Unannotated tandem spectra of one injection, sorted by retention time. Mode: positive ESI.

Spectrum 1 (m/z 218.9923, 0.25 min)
abundant (above 30% of base peak): 101.0120	119.0238	129.0076	144.9888	147.0178	162.9980	190.9927. less abundant (5-30%): 84.0859	126.9768	173.0343.

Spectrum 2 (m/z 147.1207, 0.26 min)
abundant (above 30% of base peak): 84.0500	84.0861. less abundant (5-30%): 85.0921	87.0497	100.1173. low abundance (below 5%): 70.0721	102.0600	105.0090	130.0929.

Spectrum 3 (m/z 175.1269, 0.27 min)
abundant (above 30% of base peak): 70.0714	98.0654. less abundant (5-30%): 84.0863	87.0499	113.0761	116.0750	130.1041	131.0249	149.0184	159.0798.

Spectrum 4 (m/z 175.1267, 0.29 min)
abundant (above 30% of base peak): 70.0709	113.0760. less abundant (5-30%): 84.0860	84.9654	87.0497	98.0662	116.0768	119.0214	130.1019	159.0818.

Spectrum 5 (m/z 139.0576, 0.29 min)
abundant (above 30% of base peak): 93.0503	121.0444. less abundant (5-30%): 94.0542	95.0657	96.0732	105.0078	110.0403	122.0471	137.0506	139.0560.

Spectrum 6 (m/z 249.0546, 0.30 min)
abundant (above 30% of base peak): 101.0136	119.0239	129.0081	143.0238	147.0186	161.0345. less abundant (5-30%): 131.0236	137.0341	149.0170	173.0336.

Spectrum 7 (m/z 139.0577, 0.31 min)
abundant (above 30% of base peak): 93.0504	121.0442. less abundant (5-30%): 94.0499	95.0656	96.0734	98.9807	110.0400	119.0404	137.0499	139.0548.

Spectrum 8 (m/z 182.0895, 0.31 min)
abundant (above 30% of base peak): 91.0594	95.0542	119.0540	123.0490	136.0799. less abundant (5-30%): 104.1128	105.0491	107.0543	131.0245	149.0337.

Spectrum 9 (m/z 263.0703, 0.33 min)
abundant (above 30% of base peak): 119.0236	122.0763	129.0080	131.0239	143.0236	144.0522	147.0191	155.0246	161.0342	173.0339.

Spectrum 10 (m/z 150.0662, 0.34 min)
abundant (above 30% of base peak): 84.0499	86.9978	105.0085. less abundant (5-30%): 61.0182	68.9881	102.0590	110.0143	123.0186	128.0245	133.0366.

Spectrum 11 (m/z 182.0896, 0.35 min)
abundant (above 30% of base peak): 91.0594	95.0540	119.0538	123.0482	136.0799. less abundant (5-30%): 104.1117	105.0493	107.0536	131.0233	149.0341.

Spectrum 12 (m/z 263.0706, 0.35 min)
abundant (above 30% of base peak): 86.1021	119.0237	122.0754	129.0081	132.1063	144.0534	147.0179	155.0235	161.0350	173.0334.

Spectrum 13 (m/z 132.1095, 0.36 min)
abundant (above 30% of base peak): 86.1020. less abundant (5-30%): 69.0757	84.0860	87.1044. low abundance (below 5%): 70.0720	71.0004	73.0745	84.0478.

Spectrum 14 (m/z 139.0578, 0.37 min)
abundant (above 30% of base peak): 93.0498	121.0442	137.0505. less abundant (5-30%): 66.0402	94.0483	95.0658	110.0404	119.0397	122.0461	139.0546.

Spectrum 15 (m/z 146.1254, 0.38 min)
abundant (above 30% of base peak): 84.0497	84.0863	85.0934	100.1171. less abundant (5-30%): 70.0712	146.1243. low abundance (below 5%): 86.1018	86.9982	101.1204.

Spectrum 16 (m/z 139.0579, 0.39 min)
abundant (above 30% of base peak): 93.0499	121.0443	137.0504. less abundant (5-30%): 94.0494	95.0649	97.0452	110.0399	119.0404	139.0550. low abundance (below 5%): 66.0408.

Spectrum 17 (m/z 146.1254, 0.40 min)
abundant (above 30% of base peak): 84.0500	84.0868	85.0947	100.1168. less abundant (5-30%): 101.1180. low abundance (below 5%): 70.0721	86.1014	107.0559	119.0519	146.1215.

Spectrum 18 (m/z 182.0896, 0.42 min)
abundant (above 30% of base peak): 91.0595	95.0543	119.0540	123.0489	136.0804. less abundant (5-30%): 105.0495	107.0539	118.0703	131.0231	147.0489.

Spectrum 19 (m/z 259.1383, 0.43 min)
abundant (above 30% of base peak): 84.0863	195.1172	213.1273. less abundant (5-30%): 86.1011	131.0233	142.0545	149.0348	168.1055	170.0850	231.0393.

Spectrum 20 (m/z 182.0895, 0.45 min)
abundant (above 30% of base peak): 91.0594	95.0543	119.0540	123.0489	136.0801. less abundant (5-30%): 105.0498	107.0542	118.0704	131.0244	149.0340.

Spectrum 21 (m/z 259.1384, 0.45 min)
abundant (above 30% of base peak): 84.0862	195.1170	213.1279. less abundant (5-30%): 86.1022	131.0236	142.0541	149.0342	168.1061	170.0856	231.0388.

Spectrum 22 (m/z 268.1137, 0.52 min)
abundant (above 30% of base peak): 136.0662	137.0503. less abundant (5-30%): 84.0865	110.0759	137.1114	138.0532	150.0589	152.0618	221.1679	266.1903.

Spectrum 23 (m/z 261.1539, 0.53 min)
abundant (above 30% of base peak): 84.0864	86.1019	130.0548	132.1063. less abundant (5-30%): 84.0496	130.0925	170.0874	195.1161	213.1278	246.0893.

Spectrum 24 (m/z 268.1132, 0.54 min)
abundant (above 30% of base peak): 136.0665	137.0502. less abundant (5-30%): 84.0867	110.0753	120.0854	137.1108	152.0605	221.1706	266.1907. low abundance (below 5%): 138.0505.

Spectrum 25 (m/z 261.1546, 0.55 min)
abundant (above 30% of base peak): 84.0863	86.1023	130.0564. less abundant (5-30%): 84.0498	130.0919	148.0656	195.1190	213.1276	246.0899	254.0579.

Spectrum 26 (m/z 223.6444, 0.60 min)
abundant (above 30% of base peak): 162.0593. less abundant (5-30%): 84.0857	116.0542	129.1088	130.0921	132.0862	134.0649	144.0494	163.0649	164.0403.

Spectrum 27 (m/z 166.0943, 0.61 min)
abundant (above 30% of base peak): 103.0593	120.0853. less abundant (5-30%): 91.0598	93.0754	95.0544	104.0627	105.0497	121.0890. low abundance (below 5%): 77.0445	84.9657.

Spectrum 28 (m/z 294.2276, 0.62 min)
abundant (above 30% of base peak): 107.0530	138.0600	206.1222. less abundant (5-30%): 84.0860	88.0454	144.1068	194.0348	222.0302	238.0610	250.0237.

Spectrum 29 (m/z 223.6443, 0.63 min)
abundant (above 30% of base peak): 162.0591. less abundant (5-30%): 84.0856	86.1015	116.0544	129.1060	130.0902	134.0638	144.0497	160.0444	163.0611.

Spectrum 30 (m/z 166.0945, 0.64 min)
abundant (above 30% of base peak): 103.0591	120.0854. less abundant (5-30%): 91.0592	93.0747	95.0542	104.0628	105.0496	121.0888. low abundance (below 5%): 77.0444	79.0597.

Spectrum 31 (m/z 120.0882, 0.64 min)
abundant (above 30% of base peak): 77.0441	91.0593	103.0593	105.0494. less abundant (5-30%): 92.0628	95.0536	102.0512	104.0618	118.0681	120.0849.

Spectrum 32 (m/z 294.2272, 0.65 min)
abundant (above 30% of base peak): 107.0540	206.1219. less abundant (5-30%): 88.0442	120.0859	138.0603	144.1064	162.0596	207.1247	240.0366	250.0215.

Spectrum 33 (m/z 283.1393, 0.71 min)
abundant (above 30% of base peak): 152.0611. less abundant (5-30%): 84.0867	120.0857	123.0957	135.0342	136.0793	146.0644	153.0451	165.0591	188.0752.

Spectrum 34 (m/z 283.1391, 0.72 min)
abundant (above 30% of base peak): 120.0856	146.0643	152.0611. less abundant (5-30%): 84.0865	110.0774	123.0970	135.0340	136.0812	165.0590	188.0751.

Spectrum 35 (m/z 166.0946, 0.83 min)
abundant (above 30% of base peak): 103.0592	120.0856. less abundant (5-30%): 79.0598	91.0593	93.0749	104.0625	105.0496	121.0886. low abundance (below 5%): 77.0445	95.0540.

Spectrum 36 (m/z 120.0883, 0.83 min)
abundant (above 30% of base peak): 77.0452	91.0597	95.0542	103.0590	105.0496. less abundant (5-30%): 92.0641	102.0506	104.0626	106.0517	118.0682.

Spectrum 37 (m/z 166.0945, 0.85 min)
abundant (above 30% of base peak): 103.0592	120.0855. less abundant (5-30%): 91.0596	93.0751	95.0543	104.0627	105.0497	121.0887. low abundance (below 5%): 77.0442	79.0600.

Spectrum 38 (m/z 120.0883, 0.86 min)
abundant (above 30% of base peak): 91.0599	95.0544	103.0587	105.0501. less abundant (5-30%): 77.0440	102.0519	104.0605	106.0536	118.0694	120.0852.

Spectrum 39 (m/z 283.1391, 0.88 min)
abundant (above 30% of base peak): 120.0858	136.0795	165.0597. less abundant (5-30%): 74.0668	84.0861	103.0602	121.0878	123.0480	146.0642	188.0755.

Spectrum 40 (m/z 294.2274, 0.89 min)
abundant (above 30% of base peak): 120.0854	206.1203. less abundant (5-30%): 84.0861	107.0560	130.0553	136.0801	147.0833	165.0574	182.0862	277.1959.

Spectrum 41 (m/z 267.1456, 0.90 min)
abundant (above 30% of base peak): 120.0855. less abundant (5-30%): 86.1031	103.0597	120.0480	121.0888	123.0485	136.0809	137.0510	152.0628	166.0917.

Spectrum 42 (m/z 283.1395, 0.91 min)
abundant (above 30% of base peak): 120.0850	146.0638. less abundant (5-30%): 74.0664	84.0865	103.0601	121.0883	123.0476	136.0790	165.0581	188.0746.

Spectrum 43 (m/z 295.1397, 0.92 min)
abundant (above 30% of base peak): 120.0858. less abundant (5-30%): 84.0854	107.0539	121.0903	129.1069	130.0527	130.0918	136.0801	166.0872	206.1205.

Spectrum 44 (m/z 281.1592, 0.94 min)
abundant (above 30% of base peak): 120.0855	136.0807. less abundant (5-30%): 72.0871	103.0591	110.0744	123.0495	146.0672	151.1267	158.0626	235.1842.

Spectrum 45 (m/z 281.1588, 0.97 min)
abundant (above 30% of base peak): 120.0851	235.1852. less abundant (5-30%): 70.0711	84.0863	103.0581	110.0741	121.0886	136.0797	151.1273	219.1915.

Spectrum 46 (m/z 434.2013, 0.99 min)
abundant (above 30% of base peak): 127.0914	169.1017	201.0728	323.1609	392.1798. less abundant (5-30%): 257.2000	272.1445	289.1742	306.1325	416.1809.

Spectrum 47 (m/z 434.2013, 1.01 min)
abundant (above 30% of base peak): 127.0911	169.1018	201.0734	323.1603	392.1813. less abundant (5-30%): 257.2017	272.1467	306.1342	374.1702	416.1825.

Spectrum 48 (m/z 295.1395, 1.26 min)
abundant (above 30% of base peak): 120.0855. less abundant (5-30%): 102.0586	103.0596	121.0887	130.0880	148.0645. low abundance (below 5%): 84.0499	84.0862	123.0826	130.0573.

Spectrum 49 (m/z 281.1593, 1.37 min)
abundant (above 30% of base peak): 136.0795	165.0598. less abundant (5-30%): 72.0873	116.0767	119.0535	123.0480	144.0844	146.0638	150.0826	182.0875.

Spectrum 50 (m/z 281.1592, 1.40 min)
abundant (above 30% of base peak): 136.0800. less abundant (5-30%): 70.0717	72.0866	91.0603	116.0761	123.0475	146.0634	150.0815	165.0583	182.0836.

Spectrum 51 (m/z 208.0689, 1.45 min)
abundant (above 30% of base peak): 144.0490	162.0589. less abundant (5-30%): 70.0708	84.0873	116.0540	128.0527	134.0646	146.0639	148.0445. low abundance (below 5%): 163.0625.

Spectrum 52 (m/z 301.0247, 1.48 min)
abundant (above 30% of base peak): 186.0943	221.0630. less abundant (5-30%): 107.0659	108.0726	129.1065	185.0864	187.0980	204.0365	222.0644	223.0607.

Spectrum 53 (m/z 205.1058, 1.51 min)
abundant (above 30% of base peak): 118.0700	143.0771	144.0847	146.0638. less abundant (5-30%): 115.0586	130.0688	132.0857	159.0960	170.0632	188.0759.

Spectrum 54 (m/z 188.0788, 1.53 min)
abundant (above 30% of base peak): 118.0695	142.0692	143.0767. less abundant (5-30%): 84.0852	86.1009	91.0592	115.0586	117.0668	144.0841	146.0638.

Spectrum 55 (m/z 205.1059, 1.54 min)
abundant (above 30% of base peak): 118.0701	143.0775	144.0844	146.0645. less abundant (5-30%): 115.0592	130.0698	132.0847	142.0702	170.0646	188.0744.

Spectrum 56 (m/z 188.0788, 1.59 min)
abundant (above 30% of base peak): 115.0607	118.0697	143.0773	144.0852	146.0644. less abundant (5-30%): 91.0606	117.0714	119.0709	142.0689	170.0646.

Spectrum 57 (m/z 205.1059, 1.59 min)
abundant (above 30% of base peak): 118.0700	143.0772	144.0847	146.0645. less abundant (5-30%): 115.0596	130.0688	132.0856	142.0698	159.0962	170.0644.

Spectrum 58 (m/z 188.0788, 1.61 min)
abundant (above 30% of base peak): 115.0592	118.0692	143.0780	146.0653. less abundant (5-30%): 91.0593	116.0637	117.0626	142.0703	144.0845	170.0652.

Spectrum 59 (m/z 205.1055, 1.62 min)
abundant (above 30% of base peak): 118.0698	132.0860	143.0777	144.0853	146.0646. less abundant (5-30%): 115.0588	130.0695	142.0696	170.0637	188.0750.

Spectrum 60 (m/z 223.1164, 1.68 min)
abundant (above 30% of base peak): 120.0856	186.0941. less abundant (5-30%): 70.0707	84.0870	103.0593	107.0546	108.0723	185.0878	187.1003	221.0628.

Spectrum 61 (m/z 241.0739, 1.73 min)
abundant (above 30% of base peak): 144.0854. less abundant (5-30%): 115.0597	142.0703	145.0897. low abundance (below 5%): 86.1024	116.0569	130.0698	143.0764.

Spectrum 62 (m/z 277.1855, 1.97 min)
abundant (above 30% of base peak): 100.0809	118.0902	136.0809. less abundant (5-30%): 70.0690	82.0709	101.0837	116.0751	119.0524	120.0850	128.0754.

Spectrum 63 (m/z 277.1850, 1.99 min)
abundant (above 30% of base peak): 100.0809	118.0914	136.0800. less abundant (5-30%): 70.0716	91.0599	116.0753	119.0556	120.0857	128.0769	149.0296.

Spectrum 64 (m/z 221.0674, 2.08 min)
abundant (above 30% of base peak): 108.0727	185.0860	186.0949. less abundant (5-30%): 107.0652	159.0798	186.0695	187.0989.

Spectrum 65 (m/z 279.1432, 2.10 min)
abundant (above 30% of base peak): 136.0809. less abundant (5-30%): 70.0712	91.0602	100.0818	110.0773	116.0756	118.0915	119.0554	120.0837	137.0838.

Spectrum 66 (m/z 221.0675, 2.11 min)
abundant (above 30% of base peak): 108.0730	185.0867	186.0935. less abundant (5-30%): 107.0648	110.0748	120.0866	159.0844	169.0667	170.0755	187.0953.

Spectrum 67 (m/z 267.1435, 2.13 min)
abundant (above 30% of base peak): 120.0855. less abundant (5-30%): 74.0649	84.0851	97.9741	113.9670	121.0912	137.0636	146.0631	166.0907	167.0946.

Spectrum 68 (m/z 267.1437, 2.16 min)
abundant (above 30% of base peak): 120.0853. less abundant (5-30%): 74.0674	103.0597	110.0763	121.0886	129.0007	136.0815	137.0633	158.1012	166.0902.

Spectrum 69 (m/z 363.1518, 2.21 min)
abundant (above 30% of base peak): 260.1068	278.1177	304.0966. less abundant (5-30%): 84.0875	86.0397	167.1105	176.0712	205.1024	261.1107	305.0973.

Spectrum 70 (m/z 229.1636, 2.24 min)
abundant (above 30% of base peak): 70.0710	86.1017	116.0752. less abundant (5-30%): 72.0847	84.0858	110.0768. low abundance (below 5%): 69.0767	156.0906.

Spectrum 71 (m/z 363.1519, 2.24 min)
abundant (above 30% of base peak): 260.1064	278.1164	304.0967. less abundant (5-30%): 86.0401	110.0757	150.0608	167.1093	231.0784	305.0988. low abundance (below 5%): 279.1197.

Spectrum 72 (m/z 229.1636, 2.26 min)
abundant (above 30% of base peak): 70.0713	86.1022	116.0756. less abundant (5-30%): 84.0867	110.0745. low abundance (below 5%): 69.0754	72.0874	117.0810	185.0631.

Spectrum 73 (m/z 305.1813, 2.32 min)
abundant (above 30% of base peak): 100.0809. less abundant (5-30%): 86.1024	125.0655	132.1075	137.1122	145.1024	146.0853	221.1685	264.2088	266.1919.

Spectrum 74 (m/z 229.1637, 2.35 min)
abundant (above 30% of base peak): 70.0711	72.0863	86.1017	116.0755. less abundant (5-30%): 69.0766	84.0866	149.0630. low abundance (below 5%): 87.1028	117.0798	132.1067.

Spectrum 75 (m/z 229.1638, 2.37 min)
abundant (above 30% of base peak): 70.0709	86.1018	116.0755. less abundant (5-30%): 72.0867	84.0868. low abundance (below 5%): 69.0766	117.0791	123.0479	132.1064	149.0629.

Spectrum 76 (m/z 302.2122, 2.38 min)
abundant (above 30% of base peak): 86.1017	100.0810	132.1075	145.1023	146.0861. less abundant (5-30%): 84.0865	101.0761	102.0960	123.1208	125.0656.

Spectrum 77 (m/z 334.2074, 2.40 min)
abundant (above 30% of base peak): 86.1022	102.0599	130.0913	175.1124. less abundant (5-30%): 74.0659	132.1059	136.0780	157.1019	173.0959	233.1559.

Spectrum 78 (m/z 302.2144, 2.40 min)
abundant (above 30% of base peak): 86.1015	100.0807	145.1013. less abundant (5-30%): 74.0657	84.0868	125.0652	130.0912	132.1064	146.0855	240.0799.

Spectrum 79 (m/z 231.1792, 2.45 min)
abundant (above 30% of base peak): 70.0716	72.0865	86.1022	116.0753. less abundant (5-30%): 71.0737	84.0866	117.0793	130.0913	132.1060. low abundance (below 5%): 73.0885.

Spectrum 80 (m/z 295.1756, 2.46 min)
abundant (above 30% of base peak): 86.1023	136.0793. less abundant (5-30%): 84.0857	110.0763	123.0485	130.0888	137.0629	147.1177	182.0853	233.0965.

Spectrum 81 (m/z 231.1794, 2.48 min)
abundant (above 30% of base peak): 70.0712	72.0865	86.1017	116.0751. less abundant (5-30%): 117.0786	132.1076. low abundance (below 5%): 73.0897	84.0863	87.1060	110.0758.

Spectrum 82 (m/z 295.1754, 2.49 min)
abundant (above 30% of base peak): 86.1015	136.0707. less abundant (5-30%): 84.0863	120.0850	123.0478	129.1073	147.1169	165.0602	182.0846	206.1223.

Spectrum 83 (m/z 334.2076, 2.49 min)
abundant (above 30% of base peak): 130.0910	175.1130. less abundant (5-30%): 74.0658	86.1019	102.0592	112.0803	132.1069	157.1016	173.0968	233.1522.

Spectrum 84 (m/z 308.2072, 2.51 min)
abundant (above 30% of base peak): 137.1118	221.1688	264.2108	266.1903. less abundant (5-30%): 138.1149	220.1843	222.1725	222.1984	262.1946	265.2141.

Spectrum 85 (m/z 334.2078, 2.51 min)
abundant (above 30% of base peak): 130.0911. less abundant (5-30%): 74.0665	86.1009	102.0595	112.0802	132.1068	157.1014	173.0961	175.1129	233.1549.

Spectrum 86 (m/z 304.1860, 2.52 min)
abundant (above 30% of base peak): 85.0339	100.0809	125.0643	137.1118	143.0751	144.1067	264.2097. less abundant (5-30%): 86.1023	115.0798	227.0940.

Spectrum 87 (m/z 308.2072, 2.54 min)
abundant (above 30% of base peak): 137.1119	221.1685	264.2107	266.1898. less abundant (5-30%): 138.1155	220.1847	222.1706	222.1993	262.1946	265.2122.

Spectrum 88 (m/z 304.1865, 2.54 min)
abundant (above 30% of base peak): 85.0340	86.1011	100.0807	125.0638	137.1118	221.1683	264.2120. less abundant (5-30%): 130.0915	143.0756	266.1902.

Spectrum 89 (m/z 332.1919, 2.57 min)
abundant (above 30% of base peak): 84.0851	86.1019	110.0762	130.0903	132.1073	136.0807	217.1229. less abundant (5-30%): 70.0707	134.0657	175.1208.

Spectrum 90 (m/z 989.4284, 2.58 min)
abundant (above 30% of base peak): 204.0904	626.3033	808.3829. less abundant (5-30%): 138.0591	168.0698	186.0802	191.0954	480.2471	627.3045	809.3868.

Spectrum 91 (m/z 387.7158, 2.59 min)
abundant (above 30% of base peak): 86.1021	129.1078	130.0901	132.1058	147.1179	159.0804	201.1272	244.1701. less abundant (5-30%): 70.0710	84.0869.

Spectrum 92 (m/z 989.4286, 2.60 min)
abundant (above 30% of base peak): 204.0911	808.3821. less abundant (5-30%): 138.0601	159.0696	168.0701	186.0800	480.2457	626.3026	627.3079	809.3821.

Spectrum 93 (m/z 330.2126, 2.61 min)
abundant (above 30% of base peak): 70.0716	86.1018	110.0750	130.0908	162.0596	217.1225	268.1944	282.1852. less abundant (5-30%): 136.0795	221.0963.

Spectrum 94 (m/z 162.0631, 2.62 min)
abundant (above 30% of base peak): 89.0438	116.0543	144.0493	162.0595. less abundant (5-30%): 106.0698	107.0538	117.0598	133.0576	134.0646	145.0555.

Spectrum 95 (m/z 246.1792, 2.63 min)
abundant (above 30% of base peak): 162.0598. less abundant (5-30%): 85.0338	144.0493	163.0622	164.0764	202.0229	210.0487	220.0313	230.1065	238.0428.

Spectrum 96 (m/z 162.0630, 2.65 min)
abundant (above 30% of base peak): 89.0442	116.0543	134.0648	144.0495	162.0597. less abundant (5-30%): 106.0695	107.0540	117.0588	133.0571	145.0532.

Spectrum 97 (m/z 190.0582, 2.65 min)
abundant (above 30% of base peak): 116.0540	134.0647	144.0492	162.0596. less abundant (5-30%): 89.0440	92.0551	107.0533	148.0438	163.0634. low abundance (below 5%): 145.0503.

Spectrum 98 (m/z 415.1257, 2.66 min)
abundant (above 30% of base peak): 162.0594	208.0645. less abundant (5-30%): 163.0625	190.0542	209.0679. low abundance (below 5%): 191.0576.

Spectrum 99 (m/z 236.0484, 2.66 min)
abundant (above 30% of base peak): 162.0588. less abundant (5-30%): 116.0550	133.0572	134.0652	144.0488	161.0532	163.0634	178.0563	210.0487	220.0317.

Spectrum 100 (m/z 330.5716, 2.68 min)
abundant (above 30% of base peak): 162.0597	282.0329. less abundant (5-30%): 130.0912	208.0644	210.0476	220.0316	238.0431	256.0522	264.0217	268.1951.

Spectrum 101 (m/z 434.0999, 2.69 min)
abundant (above 30% of base peak): 162.0595	230.0462	282.0323. less abundant (5-30%): 163.0629	190.0543	208.0645	231.0484	246.0126	264.0207	300.0433.

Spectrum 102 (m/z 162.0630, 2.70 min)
abundant (above 30% of base peak): 89.0438	116.0543	134.0645	144.0494	162.0595. less abundant (5-30%): 106.0698	107.0540	117.0595	133.0569	145.0529.

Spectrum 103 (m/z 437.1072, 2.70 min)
abundant (above 30% of base peak): 162.0594	230.0463. less abundant (5-30%): 208.0647	231.0496	264.0219	282.0324. low abundance (below 5%): 163.0627	190.0535	283.0341	300.0422.

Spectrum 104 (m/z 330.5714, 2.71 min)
abundant (above 30% of base peak): 162.0597	282.0322. less abundant (5-30%): 163.0631	202.0227	208.0641	220.0328	238.0420	256.0534	264.0218	300.0422.

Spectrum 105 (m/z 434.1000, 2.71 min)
abundant (above 30% of base peak): 162.0597	208.0644	230.0463	282.0323. less abundant (5-30%): 163.0624	190.0544	231.0489	246.0118	264.0211	300.0432.

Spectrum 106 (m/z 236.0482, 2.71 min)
abundant (above 30% of base peak): 162.0597. less abundant (5-30%): 86.1022	116.0529	134.0640	144.0492	163.0638	210.0483	220.0336	228.0577	233.9871.

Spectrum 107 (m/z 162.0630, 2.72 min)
abundant (above 30% of base peak): 89.0437	116.0543	134.0647	144.0496	162.0594. less abundant (5-30%): 106.0699	107.0540	117.0594	133.0567	145.0531.

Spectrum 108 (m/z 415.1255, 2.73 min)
abundant (above 30% of base peak): 162.0595	208.0646. less abundant (5-30%): 163.0629	190.0541. low abundance (below 5%): 191.0573	209.0677.

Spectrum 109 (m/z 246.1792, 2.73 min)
abundant (above 30% of base peak): 85.0338	162.0592. less abundant (5-30%): 86.1019	144.0495	163.0629	192.0374	210.0473	220.0310	228.0568	238.0426.

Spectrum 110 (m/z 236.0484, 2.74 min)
abundant (above 30% of base peak): 162.0593. less abundant (5-30%): 116.0547	134.0664	144.0493	146.0648	148.0431	163.0613	208.0094	210.0500	220.0315.

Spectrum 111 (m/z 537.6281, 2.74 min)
abundant (above 30% of base peak): 162.0594	190.0542	208.0646	282.0324	453.0634. less abundant (5-30%): 163.0623	264.0217	300.0425	454.0666	471.0736.

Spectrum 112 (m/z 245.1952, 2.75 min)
abundant (above 30% of base peak): 85.0340	86.1018	162.0594. less abundant (5-30%): 134.0643	144.0492	202.0220	210.0475	220.0320	228.0560	238.0419.

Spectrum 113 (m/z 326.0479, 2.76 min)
abundant (above 30% of base peak): 162.0599	232.0321	233.0408	246.0486	260.0263	261.0356	279.9991	295.0239	308.0317. less abundant (5-30%): 265.0120.

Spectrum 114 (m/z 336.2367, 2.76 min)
abundant (above 30% of base peak): 206.1214. less abundant (5-30%): 86.1023	100.0807	107.0542	130.0914	132.1065	162.0593	207.1244	208.0644	336.2319.

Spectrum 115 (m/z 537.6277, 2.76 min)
abundant (above 30% of base peak): 162.0598	190.0541	208.0647	282.0323	453.0622. less abundant (5-30%): 163.0621	264.0208	330.2046	454.0661	471.0755.

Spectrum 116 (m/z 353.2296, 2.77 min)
abundant (above 30% of base peak): 122.0764	162.0603	165.1069	248.1789	336.1939. less abundant (5-30%): 110.0759	130.0909	290.1909	294.1859	337.2001.

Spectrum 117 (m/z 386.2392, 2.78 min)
abundant (above 30% of base peak): 110.0764	156.0812	340.2270. less abundant (5-30%): 70.0707	86.1022	95.0665	129.1056	136.0801	162.0592	341.2252.

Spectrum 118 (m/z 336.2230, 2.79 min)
abundant (above 30% of base peak): 100.0814	107.0546	110.0757	136.0804	162.0594	206.1220	234.1279. less abundant (5-30%): 86.1028	120.0855	130.0910.

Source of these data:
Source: Mus musculus
Acquired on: impact
Preparation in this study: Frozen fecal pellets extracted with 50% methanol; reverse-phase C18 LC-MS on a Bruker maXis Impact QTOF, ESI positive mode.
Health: Chagas disease (infected)
Extract: 50% methanol
Treatment: Trypanosoma cruzi infection (CL+Luc)
Time: day 35 post-infection
Method: LC-MS C18 positive ESI, maXis Impact
Latitude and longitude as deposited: 32.84 N, 117.26 W
Infection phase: post
Material: feces
